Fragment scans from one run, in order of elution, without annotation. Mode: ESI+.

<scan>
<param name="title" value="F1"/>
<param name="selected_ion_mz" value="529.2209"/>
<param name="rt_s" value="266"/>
<mz_array>127.0153 128.0186 129.0196 179.0468 189.0308 197.0572 198.0608 199.0612 227.0679 228.0712 229.0724 241.0623 242.0659 243.0675 245.0936 246.0968 247.0989 401.2085 402.2115 403.2144 529.2226</mz_array>
<intensity_array>0.49 0.06 0.11 0.06 0.09 0.14 0.07 0.06 0.70 0.45 0.42 0.11 0.08 0.07 0.24 0.18 0.15 0.26 0.23 1.00 0.11</intensity_array>
</scan>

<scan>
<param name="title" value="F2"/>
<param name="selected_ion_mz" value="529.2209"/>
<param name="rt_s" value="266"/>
<mz_array>126.9908 227.0630 228.0316 229.0310 401.2616 402.2262 403.2049 472.2032 473.1512</mz_array>
<intensity_array>0.07 0.41 0.24 0.19 0.29 0.63 1.00 0.05 0.06</intensity_array>
</scan>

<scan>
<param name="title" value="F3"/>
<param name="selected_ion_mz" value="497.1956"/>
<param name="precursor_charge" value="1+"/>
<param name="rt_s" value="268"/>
<mz_array>127.0154 165.0309 179.0468 181.0259 182.0296 195.0417 196.0450 197.0461 245.0936 283.1089 284.1126 313.1198 314.1233 315.1254 369.1823 370.1856 371.1881 385.0701 439.1286 440.1314 441.1333 497.1964</mz_array>
<intensity_array>0.07 0.10 0.06 0.19 0.06 0.85 0.40 0.30 0.06 0.06 0.08 0.14 0.24 0.16 0.15 0.41 0.40 0.05 0.13 0.77 1.00 0.72</intensity_array>
</scan>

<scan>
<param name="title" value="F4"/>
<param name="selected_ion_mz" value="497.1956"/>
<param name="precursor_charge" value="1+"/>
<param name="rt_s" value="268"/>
<mz_array>195.0393 370.1970 371.1865 439.2239 440.1879 441.1015</mz_array>
<intensity_array>0.05 0.08 0.04 0.21 1.00 0.89</intensity_array>
</scan>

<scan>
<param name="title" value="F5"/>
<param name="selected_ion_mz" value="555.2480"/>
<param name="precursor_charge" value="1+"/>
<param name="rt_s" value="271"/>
<mz_array>255.0792 429.1437 495.1798 496.1521 497.1251</mz_array>
<intensity_array>0.07 0.13 0.33 1.00 0.99</intensity_array>
</scan>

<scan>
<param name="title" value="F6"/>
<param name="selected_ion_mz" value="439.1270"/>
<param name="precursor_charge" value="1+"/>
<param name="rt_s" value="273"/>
<mz_array>195.0104 283.0502 313.1167 383.0247</mz_array>
<intensity_array>1.00 0.05 0.79 0.35</intensity_array>
</scan>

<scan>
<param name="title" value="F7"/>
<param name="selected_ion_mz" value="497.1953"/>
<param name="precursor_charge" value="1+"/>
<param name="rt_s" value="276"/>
<mz_array>127.0154 165.0310 179.0468 181.0260 182.0295 183.0301 195.0417 196.0451 197.0461 245.0934 283.1097 284.1126 313.1195 314.1235 315.1255 369.1827 370.1858 371.1884 439.1279 440.1316 441.1335 497.1966</mz_array>
<intensity_array>0.08 0.10 0.07 0.20 0.07 0.05 0.85 0.39 0.30 0.05 0.05 0.09 0.13 0.24 0.16 0.15 0.45 0.40 0.15 0.77 1.00 0.77</intensity_array>
</scan>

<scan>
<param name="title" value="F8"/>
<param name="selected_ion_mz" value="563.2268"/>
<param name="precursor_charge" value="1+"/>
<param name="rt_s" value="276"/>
<mz_array>195.0417 313.1195 369.1823 439.1280 495.1906</mz_array>
<intensity_array>0.29 0.09 0.22 0.74 1.00</intensity_array>
</scan>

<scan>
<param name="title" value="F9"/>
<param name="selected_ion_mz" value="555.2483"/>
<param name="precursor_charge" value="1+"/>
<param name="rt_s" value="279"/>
<mz_array>255.1654 429.2817 495.1821 496.1940 497.1894</mz_array>
<intensity_array>0.05 0.05 0.28 1.00 0.99</intensity_array>
</scan>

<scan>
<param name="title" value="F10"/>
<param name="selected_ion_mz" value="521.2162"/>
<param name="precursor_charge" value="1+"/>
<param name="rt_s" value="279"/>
<mz_array>121.1270 225.0820 285.1279 303.2256 308.9892 401.2128 427.3665 435.3084 439.1411 447.4161 453.2294 461.1130 463.2069 470.3621 477.2163 483.3458 485.0771 489.2147 492.9933 502.3293 503.2836 504.3129</mz_array>
<intensity_array>0.14 0.20 0.22 0.50 0.18 0.39 0.20 0.15 0.15 0.18 0.21 1.00 0.25 0.16 0.19 0.23 0.69 0.15 0.13 0.25 0.99 0.93</intensity_array>
</scan>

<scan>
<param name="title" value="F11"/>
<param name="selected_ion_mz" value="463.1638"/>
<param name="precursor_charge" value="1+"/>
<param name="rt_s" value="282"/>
<mz_array>189.1019 245.0935 253.1119 274.9664 351.1114 407.0583</mz_array>
<intensity_array>0.08 0.07 0.11 0.56 0.28 1.00</intensity_array>
</scan>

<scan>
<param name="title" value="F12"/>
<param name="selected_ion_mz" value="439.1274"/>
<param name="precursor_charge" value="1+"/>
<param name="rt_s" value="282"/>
<mz_array>165.0607 195.0095 313.1011 383.0241</mz_array>
<intensity_array>0.05 1.00 0.16 0.31</intensity_array>
</scan>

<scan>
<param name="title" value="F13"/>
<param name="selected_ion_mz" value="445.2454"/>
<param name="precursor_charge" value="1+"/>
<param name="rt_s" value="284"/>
<mz_array>104.0989 182.1577 188.0750 251.9945 300.1461 319.2052 370.7626 445.2440</mz_array>
<intensity_array>0.07 0.07 0.06 0.08 0.20 0.14 0.07 1.00</intensity_array>
</scan>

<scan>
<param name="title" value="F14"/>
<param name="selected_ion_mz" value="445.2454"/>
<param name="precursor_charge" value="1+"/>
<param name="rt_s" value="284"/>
<mz_array>220.9198 280.7388 287.2101 297.1781 307.1824 311.1700 315.1332 319.2184 333.1156 341.1137 363.1606 369.3166 385.2154 387.3547 389.0778 409.1926 413.1615 417.3837 427.3161 428.4204 429.1703 436.8081</mz_array>
<intensity_array>0.22 0.08 0.06 0.06 0.06 0.07 0.11 0.20 0.82 0.15 0.13 0.08 0.17 0.19 0.14 0.18 0.09 0.07 0.32 0.28 1.00 0.85</intensity_array>
</scan>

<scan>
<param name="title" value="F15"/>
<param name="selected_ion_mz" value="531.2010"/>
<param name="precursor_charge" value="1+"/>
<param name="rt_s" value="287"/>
<mz_array>285.3521 323.1277 343.1588 357.3228 359.2098 391.0980 393.0533 415.1446 457.1135 471.1905 472.2240 473.2973 474.3093 475.0818 487.4704 494.9403 499.4389 503.2277 512.9969 514.4563 521.9807 522.9391</mz_array>
<intensity_array>0.16 0.17 0.22 0.31 0.21 0.14 0.30 0.40 0.21 1.00 0.39 0.50 0.19 0.74 0.29 0.52 0.22 0.28 0.48 0.28 0.19 0.14</intensity_array>
</scan>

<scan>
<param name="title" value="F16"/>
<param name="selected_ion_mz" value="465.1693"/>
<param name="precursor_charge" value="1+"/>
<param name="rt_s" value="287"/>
<mz_array>147.1170 148.1203 163.0156 189.0312 245.0937 246.0971 275.0081 276.0116 277.0125 351.0397 352.0429 407.1018 408.1057 465.1701</mz_array>
<intensity_array>0.13 0.14 0.04 0.06 0.05 0.06 0.73 0.36 0.08 0.04 0.08 0.04 0.15 1.00</intensity_array>
</scan>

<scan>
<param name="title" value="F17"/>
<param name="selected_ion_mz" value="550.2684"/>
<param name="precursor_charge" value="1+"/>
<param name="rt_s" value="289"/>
<mz_array>121.0857 237.1790 239.2931 265.3311 275.2228 293.2265 313.1431 460.0553 463.3086 490.1311 491.1430 492.0618 493.1313 509.9311 513.2284 514.1597 518.3035 530.3914 531.4479 532.2527 533.3461 541.7498</mz_array>
<intensity_array>0.21 0.77 0.36 0.39 0.16 0.21 0.46 0.26 0.86 0.67 0.61 0.48 0.38 0.18 0.17 0.62 0.19 0.23 0.32 1.00 0.80 0.28</intensity_array>
</scan>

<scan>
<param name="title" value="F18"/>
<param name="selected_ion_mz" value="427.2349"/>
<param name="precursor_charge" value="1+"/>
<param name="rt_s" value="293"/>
<mz_array>129.1245 185.0643 203.1327 245.2159 269.2581 287.3415 297.1945 315.1702 341.1890 347.2348 366.9330 369.2712 385.0998 386.1485 390.9789 392.3378 395.2159 407.4985 409.3485 410.2704</mz_array>
<intensity_array>0.06 0.52 0.13 0.05 0.32 0.14 0.30 1.00 0.05 0.04 0.18 0.13 0.07 0.21 0.05 0.06 0.07 0.09 0.47 0.57</intensity_array>
</scan>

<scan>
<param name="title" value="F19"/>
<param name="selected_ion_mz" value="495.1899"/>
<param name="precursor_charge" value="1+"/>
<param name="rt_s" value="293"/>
<mz_array>127.0154 165.0310 181.0260 189.0310 193.0625 195.0416 211.0729 245.0937 283.1090 313.1197 369.1840 383.0654 439.1280 495.1901</mz_array>
<intensity_array>0.06 0.11 0.07 0.05 0.04 1.00 0.07 0.10 0.05 0.14 0.24 0.05 0.75 0.37</intensity_array>
</scan>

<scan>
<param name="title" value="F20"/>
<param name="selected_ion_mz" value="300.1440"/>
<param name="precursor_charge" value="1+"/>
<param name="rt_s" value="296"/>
<mz_array>86.0943 90.1118 134.9996 181.0770 199.0085 200.1451 211.0899 211.9893 230.9121 239.9951 241.0657 241.9638 253.1303 257.3253 258.2965 264.0779 265.2027 282.0600 283.1555 291.7551</mz_array>
<intensity_array>0.08 0.43 0.05 0.04 0.13 0.05 0.13 0.05 0.05 0.28 0.26 0.04 0.05 0.04 0.25 0.12 0.06 1.00 0.91 0.05</intensity_array>
</scan>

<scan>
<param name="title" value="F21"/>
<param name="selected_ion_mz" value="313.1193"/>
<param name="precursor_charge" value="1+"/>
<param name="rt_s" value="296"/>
<mz_array>83.0455 174.9801 227.1550 239.2451 253.1558 257.0677 271.1799 295.2675</mz_array>
<intensity_array>0.52 0.29 0.06 0.07 0.09 1.00 0.04 0.09</intensity_array>
</scan>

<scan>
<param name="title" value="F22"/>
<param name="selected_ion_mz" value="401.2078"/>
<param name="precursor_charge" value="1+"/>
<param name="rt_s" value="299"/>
<mz_array>189.0120 241.0423 245.0680 301.1176 345.2000 401.2018</mz_array>
<intensity_array>0.30 0.06 1.00 0.06 0.05 0.24</intensity_array>
</scan>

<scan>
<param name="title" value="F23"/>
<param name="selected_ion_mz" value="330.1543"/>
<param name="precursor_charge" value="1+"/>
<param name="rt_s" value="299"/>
<mz_array>120.1363 130.0625 145.1022 185.9838 207.1507 209.1530 210.0860 237.2040 238.2256 253.1976 255.2816 256.2812 258.1015 258.8936 268.2758 269.1661 270.2046 272.3035 293.7756 311.2335 312.1062 313.1718</mz_array>
<intensity_array>0.14 0.07 0.19 0.96 0.07 0.85 1.00 0.13 0.13 0.06 0.13 0.05 0.13 0.08 0.18 0.11 0.40 0.09 0.09 0.47 0.61 0.15</intensity_array>
</scan>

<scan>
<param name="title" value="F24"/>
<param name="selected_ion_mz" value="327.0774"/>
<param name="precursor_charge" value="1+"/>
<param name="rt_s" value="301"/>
<mz_array>89.0689 116.0848 133.0219 137.1517 174.9632 177.1235 217.1527 221.1712 235.2939 251.0231 253.1507 267.0411 268.1534 271.2615 280.2695 281.2886 283.1733 285.2155 295.1474 309.0404 310.2451</mz_array>
<intensity_array>0.06 0.11 0.27 0.06 0.09 0.10 0.15 0.13 0.15 0.24 1.00 0.24 0.07 0.24 0.09 0.09 0.13 0.07 0.10 0.49 0.07</intensity_array>
</scan>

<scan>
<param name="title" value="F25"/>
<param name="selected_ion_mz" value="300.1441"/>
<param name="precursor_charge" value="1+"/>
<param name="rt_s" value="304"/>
<mz_array>90.0772 106.0805 160.0548 168.1540 211.2272 218.0784 240.1181 241.0464 242.1855 243.2681 244.0803 245.1274 257.9591 258.9418 264.1560 282.1992 283.1628</mz_array>
<intensity_array>0.51 0.05 0.06 0.08 0.04 0.05 0.10 0.18 0.09 0.06 0.26 0.04 0.12 0.17 0.10 1.00 0.44</intensity_array>
</scan>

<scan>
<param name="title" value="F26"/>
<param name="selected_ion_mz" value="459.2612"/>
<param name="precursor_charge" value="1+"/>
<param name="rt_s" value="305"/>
<mz_array>132.9798 301.0963 331.2047 342.9656 353.1650 357.2866 358.1952 374.0582 375.2046 387.1270 399.1529 400.2032 401.1714 403.2269 404.3351 415.2021 417.0082 421.1548 423.2141 441.2291 442.3291 450.4820</mz_array>
<intensity_array>0.19 0.34 0.12 0.10 0.10 0.09 0.11 0.18 0.22 0.18 0.57 0.12 0.38 0.62 0.10 0.22 0.13 0.11 0.18 0.97 0.53 1.00</intensity_array>
</scan>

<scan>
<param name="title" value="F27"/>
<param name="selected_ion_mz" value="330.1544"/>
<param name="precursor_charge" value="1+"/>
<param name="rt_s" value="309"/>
<mz_array>102.1329 120.0327 145.1094 185.9751 207.2018 209.1606 210.1616 237.2512 255.2650 258.0819 268.2976 269.2724 270.1959 271.0154 272.0165 284.1991 294.1304 297.2737 298.2578 311.2646 312.1994 313.2433</mz_array>
<intensity_array>0.23 1.00 0.29 1.00 0.10 0.09 0.12 0.15 0.11 0.20 0.16 0.19 0.63 0.12 0.09 0.10 0.10 0.08 0.12 0.58 0.86 0.35</intensity_array>
</scan>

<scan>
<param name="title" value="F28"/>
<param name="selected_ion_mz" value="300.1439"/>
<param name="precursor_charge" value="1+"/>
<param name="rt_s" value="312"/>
<mz_array>90.1213 106.1073 133.0314 137.0557 161.1892 163.0659 197.9328 200.2489 213.9385 215.1456 240.2380 241.1747 243.1698 244.1435 245.1675 251.0939 259.0937 281.0454 282.2684 283.1472 283.7556</mz_array>
<intensity_array>0.30 0.09 0.04 0.18 0.04 0.08 0.06 0.10 0.05 0.05 0.13 0.08 0.35 0.15 0.08 0.09 0.17 0.09 1.00 0.66 0.04</intensity_array>
</scan>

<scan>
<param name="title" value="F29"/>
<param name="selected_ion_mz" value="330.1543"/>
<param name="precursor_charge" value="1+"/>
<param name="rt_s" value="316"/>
<mz_array>130.1578 145.1226 186.1022 207.1019 219.1508 237.2661 238.2827 254.1133 255.2201 256.2110 258.1899 262.2264 268.3308 269.3394 270.2618 273.2303 285.2939 287.2781 298.2703 311.1643 312.2742 313.1955</mz_array>
<intensity_array>0.09 0.24 0.79 0.17 0.08 0.13 0.09 0.08 0.09 0.21 0.13 0.07 0.22 0.26 0.64 0.07 0.09 0.12 0.09 0.40 1.00 0.22</intensity_array>
</scan>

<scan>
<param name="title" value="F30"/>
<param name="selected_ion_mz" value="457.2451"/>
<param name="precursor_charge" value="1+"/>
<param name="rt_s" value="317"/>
<mz_array>98.1290 156.0751 157.1397 213.0340 324.1055 357.1268 372.1653 394.3114 396.1602 397.0450 398.2075 399.2728 401.1211 413.2280 415.1201 416.0242 419.3629 420.8207 425.4752 438.2852 439.1622 440.0115</mz_array>
<intensity_array>0.07 1.00 0.14 0.08 0.15 0.11 0.16 0.07 0.11 0.48 0.14 0.30 0.06 0.22 0.12 0.20 0.07 0.08 0.06 0.13 0.47 0.09</intensity_array>
</scan>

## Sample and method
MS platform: LTQ Velos ETD
Run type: pooled QC
Method: lipidomics LC-MS/MS positive mode
Dataset: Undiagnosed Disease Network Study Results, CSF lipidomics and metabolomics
